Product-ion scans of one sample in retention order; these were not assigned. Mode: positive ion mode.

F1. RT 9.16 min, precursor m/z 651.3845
strong (>30%): 278.987 337.103
medium (5-30%): 207.003 232.982 250.988 260.977 279.996 296.999 335.051 338.106 409.122 649.461
weak (<5%): 263.061 280.994 325.197 339.135 353.064 465.183

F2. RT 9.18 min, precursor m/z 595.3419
strong (>30%): 593.326 595.343
medium (5-30%): 481.200 537.265 539.277
weak (<5%): 151.076 166.088 265.274 391.202 436.217 437.214 447.326 482.208 483.205 519.257 538.254 538.301 540.278

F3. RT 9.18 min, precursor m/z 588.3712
strong (>30%): 209.004 236.999 255.010 257.026
medium (5-30%): 165.013 183.028 211.019 223.021 227.016 238.005 239.014 258.028 261.111 265.071 311.071 313.089 585.483 586.488

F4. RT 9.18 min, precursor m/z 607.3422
strong (>30%): 607.345
medium (5-30%): 165.088 195.101 249.106 255.227 267.158 271.002 325.194 327.222 449.310 477.206 507.281 549.266 551.277 552.284 605.327 605.404 605.431

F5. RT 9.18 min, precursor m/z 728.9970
strong (>30%): 117.084 175.128 186.119 233.170 503.308 621.418 727.475 728.997
medium (5-30%): 89.053 133.087 365.134 390.254 447.284 679.454 725.411 726.423 726.579 727.425

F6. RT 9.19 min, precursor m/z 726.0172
strong (>30%): 115.070 117.086 133.082 157.121 175.131 186.121 215.142 233.172 291.214 337.100 349.257 389.249 447.300 505.333 723.385 723.482 724.381 724.472

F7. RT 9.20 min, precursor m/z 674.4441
strong (>30%): 277.070 305.064 323.074 379.135 435.198
medium (5-30%): 251.125 279.118 295.077 306.066 324.080 333.131 365.132 380.137 407.203 408.209 436.207 453.208 509.271

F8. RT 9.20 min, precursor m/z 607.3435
strong (>30%): 605.328 605.399 607.340
medium (5-30%): 97.093 107.084 152.152 165.088 271.007 307.263 311.302 337.106 366.125 477.204 479.254 519.362 549.270 551.280 553.273

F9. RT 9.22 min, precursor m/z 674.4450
strong (>30%): 277.066 305.062 323.073 379.137
medium (5-30%): 205.084 249.073 251.122 279.118 295.077 306.064 324.076 333.128 337.097 351.139 380.136 407.207 435.204 509.272

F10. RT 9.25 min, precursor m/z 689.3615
strong (>30%): 479.258 497.265 687.473 689.361
medium (5-30%): 169.017 197.003 215.016 251.121 253.065 271.085 299.144 365.141 423.195 424.197 480.257 633.286 635.297 687.408

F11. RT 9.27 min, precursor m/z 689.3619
strong (>30%): 479.259 687.479 689.363
medium (5-30%): 101.062 187.013 215.016 227.126 282.272 291.219 335.214 337.105 375.287 423.192 497.272 498.271 499.285 545.311 633.306

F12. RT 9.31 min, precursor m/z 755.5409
strong (>30%): 117.087 175.128 184.070 186.119 215.141 233.173 273.179 389.247 425.333 560.507 621.423 753.442 753.546
medium (5-30%): 234.176 291.212 447.295 465.347 505.335

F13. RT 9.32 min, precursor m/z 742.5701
strong (>30%): 311.292
medium (5-30%): 117.088 165.082 171.135 184.071 227.202 243.214 251.122 260.235 261.239 278.241 312.295 349.261 379.358 396.337 411.085 560.502 742.578

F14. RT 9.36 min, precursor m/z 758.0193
strong (>30%): 184.071 758.021
medium (5-30%): 115.072 117.086 175.131 186.120 233.168 273.187 302.203 331.222 389.247 447.292 505.330 563.374 576.487 679.454 737.506 755.554

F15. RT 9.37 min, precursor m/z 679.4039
strong (>30%): 337.106 365.133 677.386 679.403
medium (5-30%): 94.064 137.016 143.101 264.092 265.163 338.107 366.139 549.254 621.328 623.337 624.350 659.451 676.471 677.454

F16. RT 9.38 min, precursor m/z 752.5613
strong (>30%): 117.088 175.131 233.171 291.218 349.257 465.344 505.330
medium (5-30%): 157.119 186.118 204.153 262.198 292.219 309.224 407.300 447.285 563.385 616.463 621.422

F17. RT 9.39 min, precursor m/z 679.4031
strong (>30%): 337.102 365.132 679.397
medium (5-30%): 149.056 227.126 259.152 321.059 337.282 338.098 365.346 366.136 437.297 563.402 623.344 624.341 676.505 677.399 677.453

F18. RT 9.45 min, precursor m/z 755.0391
strong (>30%): 115.073 117.087 175.131 184.070 233.172 291.213 331.210 389.246 407.292
medium (5-30%): 101.093 176.133 244.173 302.206 349.260 387.243 447.288 505.332 563.373

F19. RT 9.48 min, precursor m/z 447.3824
strong (>30%): 165.087
medium (5-30%): 137.091 166.092
weak (<5%): 107.083 135.127 222.097 223.154 445.225

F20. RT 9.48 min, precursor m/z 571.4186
strong (>30%): 571.417
medium (5-30%): 95.083 123.079 126.099 162.051 209.112 217.101 254.286 261.101 263.254 265.095 286.184 287.120 365.141 419.317 449.168 513.408 569.426

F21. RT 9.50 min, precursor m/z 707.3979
strong (>30%): 707.397
medium (5-30%): 365.135 651.334 652.347
weak (<5%): 267.136 296.008 333.036 337.097 355.263 366.139 566.548 567.548 577.249 633.320 653.339 705.375 705.473 705.520

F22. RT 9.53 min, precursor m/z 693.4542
strong (>30%): 693.459
medium (5-30%): 123.112 133.083 173.093 193.120 267.122 279.148 295.104 337.103 347.204 365.134 437.216 463.289 483.372 505.347 658.418 690.463 691.494

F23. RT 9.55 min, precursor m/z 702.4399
strong (>30%): 223.022 249.000 295.006 313.016 369.086
medium (5-30%): 165.084 227.124 251.015 257.021 267.009 276.999 296.007 305.066 310.999 315.016 333.035 351.066 367.317

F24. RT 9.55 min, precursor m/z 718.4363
strong (>30%): 157.122 239.086 255.011 264.995 283.005 293.060 308.298 311.003 311.073 321.057 337.099 365.137 367.138 423.198 525.273 715.505
medium (5-30%): 233.180 526.268

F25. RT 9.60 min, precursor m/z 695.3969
strong (>30%): 695.396
medium (5-30%): 337.108 521.261 593.333 621.325 639.331 692.513 693.381 693.452
weak (<5%): 177.120 301.013 493.273 565.266 622.329 647.486 691.451 693.519 693.564

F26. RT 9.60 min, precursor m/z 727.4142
strong (>30%): 727.415
medium (5-30%): 267.008 293.135 313.016 334.035 337.097 365.136 412.275 461.252 598.284 671.351 723.388 724.404 725.411 725.495 725.580 725.826 725.900

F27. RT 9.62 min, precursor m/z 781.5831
strong (>30%): 117.088 157.120 175.130 215.143 233.173 244.167 273.184 291.214 407.301 447.293 505.334 779.454 781.577
medium (5-30%): 186.123 465.336 563.368 679.462 723.489

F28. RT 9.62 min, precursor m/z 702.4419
strong (>30%): 295.007 297.023 313.016 315.032
medium (5-30%): 223.021 225.037 249.002 251.017 267.011 296.010 298.025 314.021 316.034 323.070 369.079 371.094 425.139 427.158

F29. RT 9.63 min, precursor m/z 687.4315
strong (>30%): 225.036 297.022 315.032
medium (5-30%): 211.023 223.020 227.121 229.031 249.002 251.014 269.028 298.022 301.019 313.020 316.037 355.252 371.102 413.142 685.462

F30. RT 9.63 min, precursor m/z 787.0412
strong (>30%): 505.334 783.569 784.569 787.037
medium (5-30%): 117.086 175.129 184.068 186.120 233.172 273.185 389.255 447.290 563.370 621.423 679.458 737.504 784.064 785.065

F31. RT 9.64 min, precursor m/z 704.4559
strong (>30%): 297.022 315.033
medium (5-30%): 223.022 225.038 249.002 251.015 267.012 269.026 295.007 298.026 313.016 316.035 323.073 369.080 371.096 427.157 651.333
weak (<5%): 333.044

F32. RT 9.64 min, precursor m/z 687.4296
strong (>30%): 297.022 315.032
medium (5-30%): 207.021 223.020 225.036 249.003 251.016 255.013 267.013 269.026 298.026 301.018 316.036 333.044 371.096 685.457
weak (<5%): 295.001 313.023

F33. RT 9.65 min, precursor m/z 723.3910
strong (>30%): 723.392
medium (5-30%): 667.331 721.416
weak (<5%): 165.085 175.128 283.260 333.034 399.230 424.197 463.173 505.334 593.260 611.263 612.269 621.423 668.331 669.323 721.466

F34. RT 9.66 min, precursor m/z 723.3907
strong (>30%): 723.391
medium (5-30%): 667.329 668.329 721.418
weak (<5%): 165.088 184.070 239.090 283.258 333.039 423.197 424.198 521.266 555.215 563.375 593.253 611.262 612.265 669.333

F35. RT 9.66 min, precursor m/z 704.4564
strong (>30%): 297.022 315.032
medium (5-30%): 223.021 225.036 249.001 251.019 267.012 269.026 295.008 298.024 313.019 316.034 333.041 365.129 369.079 371.095 427.157 651.335

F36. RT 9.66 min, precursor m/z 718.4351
strong (>30%): 239.091 323.146 423.200
medium (5-30%): 236.999 255.010 264.995 267.085 293.063 295.152 310.998 311.072 324.153 349.127 367.137 424.201 497.271 498.279 525.270

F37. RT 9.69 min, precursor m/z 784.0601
strong (>30%): 117.087 175.130 393.297 413.264
medium (5-30%): 115.073 157.118 186.122 215.140 233.170 291.216 394.298 414.268 505.339 621.414 723.484 780.455 781.460 784.058

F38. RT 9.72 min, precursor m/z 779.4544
strong (>30%): 779.456
medium (5-30%): 115.072 146.980 157.121 175.129 184.070 233.171 273.019 367.268 393.293 413.264 477.359 599.499 705.385 723.499 724.489 777.438 777.566

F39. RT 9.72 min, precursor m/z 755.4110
strong (>30%): 365.133
medium (5-30%): 184.069 366.137 413.264
weak (<5%): 133.082 150.152 213.148 321.060 349.062 377.117 445.234 519.419 697.467 751.419 752.420 752.553 753.417 753.550

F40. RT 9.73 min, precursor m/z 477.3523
strong (>30%): 477.352
weak (<5%): 83.082 93.128 95.082 109.098 125.096 134.098 135.115 137.126 149.125 171.133 172.125 179.138 193.080 252.050 300.233 351.132 475.330

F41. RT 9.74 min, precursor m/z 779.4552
strong (>30%): 779.454
medium (5-30%): 146.977 175.131 577.515 599.499 705.378 723.490 777.565
weak (<5%): 117.086 173.115 195.141 233.171 243.161 291.188 291.216 337.101 413.261 677.382

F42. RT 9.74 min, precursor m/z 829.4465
strong (>30%): 829.442
medium (5-30%): 181.072 184.070 185.075 233.115 310.286 347.173 351.268 365.126 435.231 489.351 773.376 773.514 825.650 826.602 826.684 827.468 827.614

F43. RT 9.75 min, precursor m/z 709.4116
strong (>30%): 709.410
medium (5-30%): 337.104 365.134 653.351
weak (<5%): 297.021 298.030 315.034 316.031 317.039 355.256 366.132 579.274 597.283 607.357 654.353 706.476 707.397 707.462

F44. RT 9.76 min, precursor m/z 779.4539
strong (>30%): 779.455
medium (5-30%): 146.977 577.523 599.497 723.490 777.434
weak (<5%): 86.094 117.085 173.121 175.130 184.073 215.171 233.170 677.384 705.382 724.498 777.500 777.566

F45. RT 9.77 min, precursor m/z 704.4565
strong (>30%): 297.020 315.032
medium (5-30%): 225.037 227.122 269.025 298.025 337.104 353.082 365.133 371.095 397.218 415.237 427.152 701.453 701.499 702.452 702.502 704.459

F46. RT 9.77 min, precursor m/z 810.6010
strong (>30%): 117.088 157.117 175.130 184.072 186.120 233.171 283.258 455.221 808.690 810.602
medium (5-30%): 291.217 349.255 367.271 399.164 447.294 585.361 621.423 808.574

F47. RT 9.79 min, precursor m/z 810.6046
strong (>30%): 115.070 117.086 175.129 184.069 233.173 283.262 291.216 407.294 505.331 679.458 808.685 810.594
medium (5-30%): 157.120 159.134 273.187 389.246 732.537 808.603

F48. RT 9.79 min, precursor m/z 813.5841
strong (>30%): 117.088 157.117 175.129 184.071 186.122 233.170 244.165 273.186 447.288 505.336 621.420 679.453 810.600 811.116 811.609 813.575
medium (5-30%): 215.140 737.495

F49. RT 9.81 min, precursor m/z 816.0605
strong (>30%): 505.339 621.418 813.594 816.060
medium (5-30%): 117.087 157.119 175.130 186.121 215.144 233.175 273.187 389.251 447.295 563.375 679.458 795.544 813.074 814.075

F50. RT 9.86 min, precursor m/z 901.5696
strong (>30%): 511.373 555.404 898.592 899.097 899.578 901.571
medium (5-30%): 133.084 177.108 254.132 505.390 556.398 623.231 890.056 891.582 893.096 897.740 898.744 899.658

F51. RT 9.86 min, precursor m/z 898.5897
strong (>30%): 511.378 555.411 896.732 898.587
medium (5-30%): 133.084 157.119 165.087 233.173 254.135 277.131 283.257 337.098 679.290 809.429 895.576 895.685 896.612 896.673

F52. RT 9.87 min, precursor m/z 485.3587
strong (>30%): 485.359
medium (5-30%): 483.379
weak (<5%): 96.047 103.032 109.024 111.075 116.045 121.097 130.056 159.081 167.142 219.062 229.087 339.123 412.414 439.369 445.267 468.364

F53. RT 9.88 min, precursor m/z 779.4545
strong (>30%): 779.456
medium (5-30%): 146.976 367.067 599.493 723.497
weak (<5%): 95.083 177.106 337.103 349.055 577.513 705.383 706.367 706.398 724.486 734.520 775.559 777.456 777.610

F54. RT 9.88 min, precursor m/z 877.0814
strong (>30%): 165.091 309.276 511.372 555.401 877.075
medium (5-30%): 101.092 133.084 177.109 233.167 293.136 512.378 547.500 556.403 561.412 605.269 653.885 873.607 875.572

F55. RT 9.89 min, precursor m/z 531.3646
strong (>30%): 147.040 163.111 167.104 191.104 205.081 209.114 531.360
medium (5-30%): 101.057 119.082 125.052 148.047 161.009 166.127 181.119 185.151 193.118 227.121 249.112

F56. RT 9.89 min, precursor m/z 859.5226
strong (>30%): 857.045 857.551 859.525
medium (5-30%): 133.083 165.089 175.129 188.099 210.114 232.125 254.140 337.103 511.379 555.396 556.397 855.563 856.113 856.565 857.664

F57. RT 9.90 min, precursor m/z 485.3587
strong (>30%): 485.357
medium (5-30%): 99.046 109.097 121.099 137.090 147.077 179.108 231.098 483.370
weak (<5%): 110.061 126.095 137.130 143.043 145.097 164.915 209.144 217.045 326.237

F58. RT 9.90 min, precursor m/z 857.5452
strong (>30%): 855.074 855.570 857.545
medium (5-30%): 165.089 175.129 177.109 232.127 249.110 293.136 309.273 511.376 513.387 555.409 556.410 557.409 853.603 853.714 854.564

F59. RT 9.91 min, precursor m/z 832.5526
strong (>30%): 165.088 177.108 221.132 309.275 511.375 555.404 832.548
medium (5-30%): 133.082 249.108 293.136 298.167 369.006 509.202 512.385 555.216 556.408 639.339 824.541

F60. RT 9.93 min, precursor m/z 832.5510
strong (>30%): 165.087 177.109 243.150 293.137 309.275 481.131 511.383 555.402 556.409 832.561
medium (5-30%): 133.083 166.089 221.133 254.139 276.154 369.008 491.375 824.539

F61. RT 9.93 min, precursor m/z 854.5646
strong (>30%): 133.076 283.262 851.486 852.716
medium (5-30%): 99.076 115.069 165.090 184.069 276.157 293.135 513.391 555.409 783.561 783.606 851.575 852.471 852.585 854.563

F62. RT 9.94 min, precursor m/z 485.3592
strong (>30%): 485.357
medium (5-30%): 91.052 96.970 111.076 113.090 149.097 199.141 213.146 229.105 314.274 483.378
weak (<5%): 127.075 137.050 153.119 181.117 305.144 349.285 375.208

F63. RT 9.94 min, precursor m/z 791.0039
strong (>30%): 165.084 177.108 254.141 293.135 309.276 511.377 555.402 788.532 789.025 791.002
medium (5-30%): 133.083 184.070 188.099 210.113 232.126 249.109 787.596 788.623

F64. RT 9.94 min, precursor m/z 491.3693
strong (>30%): 491.369
medium (5-30%): 95.079 207.097 235.132 488.334 488.374
weak (<5%): 110.068 125.056 133.099 137.127 175.108 181.123 189.122 191.101 209.117 223.094 231.133 489.273

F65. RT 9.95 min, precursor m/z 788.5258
strong (>30%): 165.087 184.070 221.135 293.133 309.278 511.383 512.378 555.405 556.404 784.580 785.596 786.591 788.527
medium (5-30%): 89.055 133.083 210.115 233.169 243.148

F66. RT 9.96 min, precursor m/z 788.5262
strong (>30%): 133.084 165.089 177.110 184.068 293.135 309.278 511.379 555.403 780.508 786.588 788.527
medium (5-30%): 89.059 166.089 175.095 210.111 365.134 556.404 784.585

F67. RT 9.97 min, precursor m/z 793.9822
strong (>30%): 791.505 793.982
medium (5-30%): 165.088 166.087 177.107 188.100 210.110 232.126 249.112 276.157 309.273 477.356 511.377 555.399 782.996 790.681 791.009 792.005

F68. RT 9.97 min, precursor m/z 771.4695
strong (>30%): 769.492 769.618 771.469
medium (5-30%): 165.087 177.111 184.075 188.096 232.126 249.109 254.137 293.136 511.373 512.377 533.383 555.400 581.331 745.420 769.000

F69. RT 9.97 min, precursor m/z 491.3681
strong (>30%): 491.367
medium (5-30%): 107.080 125.055 129.014 149.093 151.071 157.044 165.086 167.142 209.109 217.167 235.129 236.128 251.125 363.171 489.355
weak (<5%): 191.105 449.411

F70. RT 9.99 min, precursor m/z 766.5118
strong (>30%): 165.086 177.109 221.135 249.111 283.261 293.134 511.376 555.397 763.461 764.663 766.509
medium (5-30%): 133.083 175.096 184.073 284.260 556.401 758.992 764.464

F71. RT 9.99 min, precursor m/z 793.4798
strong (>30%): 793.482
medium (5-30%): 115.071 133.081 165.088 166.086 177.107 293.136 309.274 337.102 477.348 511.377 555.401 790.593 790.687 791.000 791.460 791.506 791.679

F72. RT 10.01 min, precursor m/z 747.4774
strong (>30%): 133.081 165.087 177.109 232.125 249.111 293.139 511.374 555.400 745.504 747.487
medium (5-30%): 221.133 254.143 309.279 412.280 556.411 738.460 744.489 745.014

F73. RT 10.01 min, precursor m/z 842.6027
strong (>30%): 117.088 157.119 175.127 186.121 215.141 233.171 244.164 273.183 291.215 302.206 505.325 563.372 737.498 839.631 840.654 842.597
medium (5-30%): 349.257 679.456

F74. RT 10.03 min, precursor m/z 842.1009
strong (>30%): 117.087 157.118 175.129 186.120 233.171 244.161 273.184 291.214 447.284 505.339 679.456 838.456 839.644 840.130 842.101
medium (5-30%): 331.226 621.411 839.466

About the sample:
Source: Homo sapiens
Instrument: maXis
Study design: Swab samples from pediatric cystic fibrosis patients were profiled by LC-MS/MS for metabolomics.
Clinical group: pediatric cystic fibrosis
Method: maXis LC-MS/MS
Data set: Pediatric CF samples
Keywords: Cystic fibrosis, pediatric
